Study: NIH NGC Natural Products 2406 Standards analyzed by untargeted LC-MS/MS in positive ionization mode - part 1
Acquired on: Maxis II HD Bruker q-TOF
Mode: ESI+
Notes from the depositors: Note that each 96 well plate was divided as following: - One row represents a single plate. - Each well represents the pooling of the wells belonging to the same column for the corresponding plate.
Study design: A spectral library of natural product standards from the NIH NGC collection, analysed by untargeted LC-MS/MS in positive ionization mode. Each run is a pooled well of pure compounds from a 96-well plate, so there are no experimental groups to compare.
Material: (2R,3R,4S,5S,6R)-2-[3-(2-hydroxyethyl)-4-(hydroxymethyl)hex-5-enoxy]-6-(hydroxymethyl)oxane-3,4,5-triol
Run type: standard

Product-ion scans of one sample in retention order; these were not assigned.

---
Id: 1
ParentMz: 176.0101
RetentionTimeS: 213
mass_to_charge: [76.998,86.004,86.989,89.980,95.010,95.984,96.003,96.065,96.962,104.016,105.014,106.992,116.006,116.088,118.991,125.012,136.960,137.005,146.009]
h: [5,53,16,4,100,3,8,3,2,33,4,3,21,4,2,14,2,3,14]

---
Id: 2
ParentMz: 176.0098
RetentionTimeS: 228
mass_to_charge: [77.988,85.955,86.003,86.993,88.055,88.103,95.008,96.005,104.014,107.992,108.008,116.005,117.004,119.914,125.011,126.055,146.006]
h: [20,8,37,46,4,8,100,8,48,8,15,74,19,6,23,8,10]

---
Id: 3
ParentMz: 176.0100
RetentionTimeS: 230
mass_to_charge: [77.991,86.004,86.048,86.995,94.972,95.009,96.004,97.996,103.953,104.014,116.006,125.008,136.907,146.009]
h: [4,73,3,17,12,100,13,8,6,12,34,6,7,10]

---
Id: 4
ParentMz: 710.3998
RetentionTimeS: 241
mass_to_charge: [71.050,81.034,81.061,85.066,87.044,97.028,105.070,109.030,119.093,127.038,139.076,141.131,142.132,167.071,181.082,182.089,197.081,215.083,219.065,232.118,233.102,234.066,247.176,267.153,271.140,285.133,285.182,325.128,355.210,356.217,369.242,376.131,443.258,444.189,552.917,556.502]
h: [36,4,5,4,5,20,4,8,5,14,18,12,6,75,4,4,8,5,4,4,100,3,4,5,3,7,4,3,31,7,4,5,21,4,4,4]

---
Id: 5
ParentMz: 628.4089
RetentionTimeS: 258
mass_to_charge: [85.027,97.027,106.068,121.049,124.040,127.040,139.037,147.045,149.026,149.060,153.055,162.056,181.049,268.300,306.316,318.322,334.313,346.304,348.290,358.314,360.339,364.321,386.305,388.320,404.311,416.312,418.333,420.361,434.321,436.334,448.344,449.352,466.358,467.356,598.401,628.407]
h: [1,2,1,1,4,2,2,2,1,2,1,2,2,1,2,2,2,3,1,3,1,2,2,2,1,2,4,1,1,1,6,1,11,2,1,100]

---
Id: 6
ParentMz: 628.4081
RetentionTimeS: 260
mass_to_charge: [73.027,105.041,111.049,122.024,122.098,124.040,127.037,134.057,145.050,153.053,162.052,181.046,192.069,245.137,318.321,319.062,334.313,346.316,348.243,348.291,358.316,360.328,386.310,392.363,418.329,420.347,421.374,434.336,436.347,437.344,448.344,449.344,466.355,467.341,610.408,628.407]
h: [2,2,3,2,1,3,4,4,1,2,2,5,2,2,4,2,9,3,1,2,2,4,7,2,4,4,1,2,5,2,6,2,11,3,3,100]

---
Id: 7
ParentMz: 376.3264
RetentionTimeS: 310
mass_to_charge: [79.022,82.034,115.921,157.064,262.124,262.847,288.864,298.271,298.315,299.306,330.017]
h: [100,7,10,9,8,7,6,5,73,10,8]

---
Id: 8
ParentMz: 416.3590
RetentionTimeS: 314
mass_to_charge: [79.022,81.017,81.071,83.089,84.082,93.070,94.074,97.026,100.066,109.104,111.120,114.092,123.116,125.095,128.107,135.121,139.113,153.125,156.143,167.141,170.154,173.031,212.200,226.232,237.258,254.241,261.258,279.272,303.304,321.317,322.319,338.148,338.204,338.344,339.026,339.345]
h: [86,9,6,6,3,8,3,3,5,15,3,3,5,5,5,9,5,7,6,6,4,3,4,3,3,4,4,4,9,33,6,4,4,100,3,13]

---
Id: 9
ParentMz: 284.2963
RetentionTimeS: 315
mass_to_charge: [79.054,130.992,145.000,148.961,149.984,201.043,220.131,228.894,233.899,237.058,266.285,284.300]
h: [7,6,8,11,4,7,9,8,12,11,10,100]

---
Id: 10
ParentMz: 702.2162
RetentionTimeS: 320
mass_to_charge: [73.048,91.058,149.042,167.054,168.055,207.032,222.979,223.065,224.067,225.042,227.026,239.092,266.995,268.004,268.976,281.052,283.032,285.013,286.014,297.084,299.063,300.062,301.051,341.014,355.027,355.071,356.071,357.070,359.027,360.032,371.101,372.105,373.106,429.095,430.096,445.118]
h: [22,15,11,17,8,7,4,59,5,45,9,5,13,5,10,23,10,57,18,25,80,15,9,10,6,100,16,16,42,8,76,22,7,31,5,18]

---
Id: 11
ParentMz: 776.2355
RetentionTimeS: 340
mass_to_charge: [73.047,91.058,149.047,167.053,207.028,221.086,223.062,225.045,226.041,239.094,281.054,283.032,285.010,286.014,297.082,298.079,299.063,300.063,301.065,303.014,341.013,355.070,356.068,357.068,359.030,360.030,361.025,371.102,372.105,373.093,415.029,429.089,430.086,445.113,446.125,503.111]
h: [29,30,11,16,10,6,50,39,8,6,31,13,47,17,12,6,87,26,6,9,13,100,22,11,35,11,6,52,12,9,10,41,15,14,9,7]

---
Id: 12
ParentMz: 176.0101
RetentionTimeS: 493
mass_to_charge: [77.001,78.994,86.003,86.993,88.003,94.925,95.009,96.006,97.005,97.991,104.015,107.001,116.005,117.996,122.023,125.012,129.009,146.009]
h: [9,5,49,10,9,4,100,7,6,3,32,4,18,3,3,15,4,15]

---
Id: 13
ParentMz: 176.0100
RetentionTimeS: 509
mass_to_charge: [76.999,78.015,86.004,86.995,88.108,91.054,95.009,95.064,95.090,96.007,97.991,104.013,116.005,116.094,116.999,124.994,125.010,136.956,138.994,146.006,147.009]
h: [18,3,66,12,5,5,100,7,6,9,6,28,44,4,4,7,14,6,6,6,5]
